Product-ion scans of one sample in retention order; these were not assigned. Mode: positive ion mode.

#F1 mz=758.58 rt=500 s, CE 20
**++++ >50%** 184.08 758.58

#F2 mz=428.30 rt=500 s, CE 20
**++++ >50%** 313.28 393.25
**+++ 20-50%** 155.02
**++ 5-20%** 394.25 314.28 98.99 173.03 239.24 85.10 109.11 71.09 311.26 95.09

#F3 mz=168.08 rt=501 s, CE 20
**++++ >50%** 120.09

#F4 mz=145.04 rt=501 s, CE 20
**++++ >50%** 84.08 145.11

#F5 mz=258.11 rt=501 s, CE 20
**++++ >50%** 84.05
**+++ 20-50%** 130.06
**++ 5-20%** 241.09 130.09 129.07
**+ <5%** 85.05 147.08 258.12 131.06 213.09 101.08 102.06 223.07

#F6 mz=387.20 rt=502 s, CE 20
**++++ >50%** 130.09
**++ 5-20%** 84.09

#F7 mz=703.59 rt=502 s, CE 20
**++++ >50%** 184.08
**+++ 20-50%** 703.59
**++ 5-20%** 701.57 185.08

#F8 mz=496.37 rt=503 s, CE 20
**++++ >50%** 496.35 184.08 104.11
**++ 5-20%** 478.34
**+ <5%** 86.10 185.08 105.11 479.34 313.28 258.12

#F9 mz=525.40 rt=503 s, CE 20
**++++ >50%** 184.08 104.11 525.38
**++ 5-20%** 523.37 506.37 105.11 185.08 86.10
**+ <5%** 522.36

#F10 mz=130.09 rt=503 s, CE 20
**++++ >50%** 84.08
**++ 5-20%** 130.09 85.09
**+ <5%** 67.06 69.06

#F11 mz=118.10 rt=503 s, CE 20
**++++ >50%** 118.09
**+++ 20-50%** 72.08
**+ <5%** 73.09

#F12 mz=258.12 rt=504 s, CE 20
**++++ >50%** 84.05
**+++ 20-50%** 130.05
**++ 5-20%** 241.09 129.07 147.08 130.09
**+ <5%** 223.08 195.08

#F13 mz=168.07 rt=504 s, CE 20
**++++ >50%** 120.09 168.07

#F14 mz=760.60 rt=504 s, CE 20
**++++ >50%** 184.08 758.58 760.59

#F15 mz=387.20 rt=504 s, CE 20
**++++ >50%** 130.09

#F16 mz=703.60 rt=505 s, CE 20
**++++ >50%** 184.08
**+++ 20-50%** 703.58
**++ 5-20%** 701.57
**+ <5%** 185.08

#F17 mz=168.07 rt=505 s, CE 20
**++++ >50%** 120.09 168.08

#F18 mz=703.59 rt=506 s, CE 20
**++++ >50%** 184.08
**+++ 20-50%** 703.58
**++ 5-20%** 701.57 185.08

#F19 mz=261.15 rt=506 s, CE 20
**++++ >50%** 84.05 132.11 86.10

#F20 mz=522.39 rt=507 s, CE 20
**++++ >50%** 184.08 104.11
**+++ 20-50%** 522.36
**++ 5-20%** 520.35 506.37
**+ <5%** 185.08 86.10 105.12 504.36

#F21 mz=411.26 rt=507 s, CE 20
**++++ >50%** 155.02

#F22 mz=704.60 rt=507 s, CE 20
**++++ >50%** 184.08
**+++ 20-50%** 704.59
**+ <5%** 185.08

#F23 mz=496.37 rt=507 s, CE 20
**++++ >50%** 496.35 184.08 104.11
**++ 5-20%** 478.34
**+ <5%** 185.08 86.10 105.11 313.28 258.12 479.34

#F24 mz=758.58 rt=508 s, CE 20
**++++ >50%** 758.58 184.08

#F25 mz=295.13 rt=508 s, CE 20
**++++ >50%** 120.09 166.09
**+++ 20-50%** 168.08

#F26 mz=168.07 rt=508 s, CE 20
**++++ >50%** 120.09 168.07
**+++ 20-50%** 123.02

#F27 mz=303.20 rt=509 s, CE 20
**++++ >50%** 70.07 303.20
**+++ 20-50%** 116.08

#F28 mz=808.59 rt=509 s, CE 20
**++++ >50%** 184.08 808.59
**+++ 20-50%** 806.59

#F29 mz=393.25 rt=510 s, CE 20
**++++ >50%** 155.02

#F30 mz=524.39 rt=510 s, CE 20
**++++ >50%** 524.38
**+++ 20-50%** 184.08 104.11 522.36
**+ <5%** 506.37 105.12 185.08 86.10

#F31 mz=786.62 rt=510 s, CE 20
**++++ >50%** 184.08 786.61 784.59

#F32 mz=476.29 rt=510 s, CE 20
**++++ >50%** 287.24 361.28 173.03
**+++ 20-50%** 363.30 269.23 203.19

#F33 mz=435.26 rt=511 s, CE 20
**++++ >50%** 155.02

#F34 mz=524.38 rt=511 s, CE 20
**++++ >50%** 524.38
**+++ 20-50%** 184.08 104.11 522.36
**+ <5%** 506.37 185.08 86.10 105.11 258.12

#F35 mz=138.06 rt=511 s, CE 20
**++++ >50%** 138.06
**+++ 20-50%** 94.07
**++ 5-20%** 92.05

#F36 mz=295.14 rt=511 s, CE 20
**++++ >50%** 120.09 84.05 166.09
**+++ 20-50%** 86.10 295.13

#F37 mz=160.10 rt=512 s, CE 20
**++++ >50%** 160.10
**+++ 20-50%** 114.13 112.12 88.08

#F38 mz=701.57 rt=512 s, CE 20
**++++ >50%** 184.08
**++ 5-20%** 701.57
**+ <5%** 185.08

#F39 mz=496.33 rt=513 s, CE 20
**++++ >50%** 496.35 184.08 104.11
**++ 5-20%** 478.34
**+ <5%** 105.12 185.08 86.10 313.28 479.34

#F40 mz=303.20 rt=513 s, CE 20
**++++ >50%** 70.07
**+++ 20-50%** 303.20 116.07

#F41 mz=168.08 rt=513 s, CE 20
**++++ >50%** 168.07 120.09

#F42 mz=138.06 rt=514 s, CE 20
**++++ >50%** 138.06
**+++ 20-50%** 94.07
**++ 5-20%** 92.05 110.06 65.04
**+ <5%** 93.06 78.04 95.07

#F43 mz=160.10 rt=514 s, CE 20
**++++ >50%** 160.10
**+++ 20-50%** 88.08
**++ 5-20%** 114.13

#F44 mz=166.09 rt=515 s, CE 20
**++++ >50%** 120.09
**+++ 20-50%** 103.06

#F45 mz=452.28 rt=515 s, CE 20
**++++ >50%** 337.28 155.02 417.25 419.26
**+++ 20-50%** 339.30 263.24 338.28 98.99
**++ 5-20%** 173.03 418.25 95.09 420.27

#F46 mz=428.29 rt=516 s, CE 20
**++++ >50%** 313.28 393.25 155.02
**++ 5-20%** 314.28 394.25 98.99 71.09 426.37 173.03 391.23

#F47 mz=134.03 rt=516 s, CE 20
**++++ >50%** 88.03

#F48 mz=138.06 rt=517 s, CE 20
**++++ >50%** 138.06
**+++ 20-50%** 94.07 92.05
**++ 5-20%** 110.06
**+ <5%** 93.06 65.04 78.04 79.04 95.07 67.06 96.05

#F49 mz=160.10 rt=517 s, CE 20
**++++ >50%** 160.10
**+++ 20-50%** 88.08
**++ 5-20%** 114.13
**+ <5%** 112.12 100.08

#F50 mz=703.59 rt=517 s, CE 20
**++++ >50%** 184.08
**+++ 20-50%** 703.58
**++ 5-20%** 701.58 185.08

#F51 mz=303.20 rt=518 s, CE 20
**++++ >50%** 70.07
**+++ 20-50%** 303.20 116.07

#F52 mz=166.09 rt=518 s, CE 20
**++++ >50%** 120.09

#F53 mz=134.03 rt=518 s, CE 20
**++++ >50%** 88.03
**++ 5-20%** 86.10

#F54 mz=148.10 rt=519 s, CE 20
**++++ >50%** 74.07 102.06 102.10

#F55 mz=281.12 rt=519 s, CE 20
**++++ >50%** 120.08
**+++ 20-50%** 73.03 166.09

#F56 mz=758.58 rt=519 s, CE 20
**++++ >50%** 758.58 184.08

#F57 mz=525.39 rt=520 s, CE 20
**++++ >50%** 104.11 184.08 525.38
**++ 5-20%** 523.37 506.37 185.08 522.36
**+ <5%** 86.10 105.11 258.12

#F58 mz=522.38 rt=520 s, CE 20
**++++ >50%** 104.11 184.08
**+++ 20-50%** 522.36
**++ 5-20%** 520.35 506.37 185.08
**+ <5%** 105.11 504.35

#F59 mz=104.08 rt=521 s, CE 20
**++++ >50%** 104.08

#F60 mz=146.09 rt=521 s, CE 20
**++++ >50%** 100.08 144.11 146.09 82.07
**+++ 20-50%** 102.10

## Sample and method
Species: Homo sapiens
Instrument: Bruker Impact II QqTOF
This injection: method: HILIC; SeQuant ZIC-pHILIC Column; Bruker Impact II QqTOF; material: serum; clinical group: compensated NAFLD-related cirrhosis; chromatography: HILIC; SeQuant ZIC-pHILIC Column
Data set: Cirrhosis-related metabolomics study
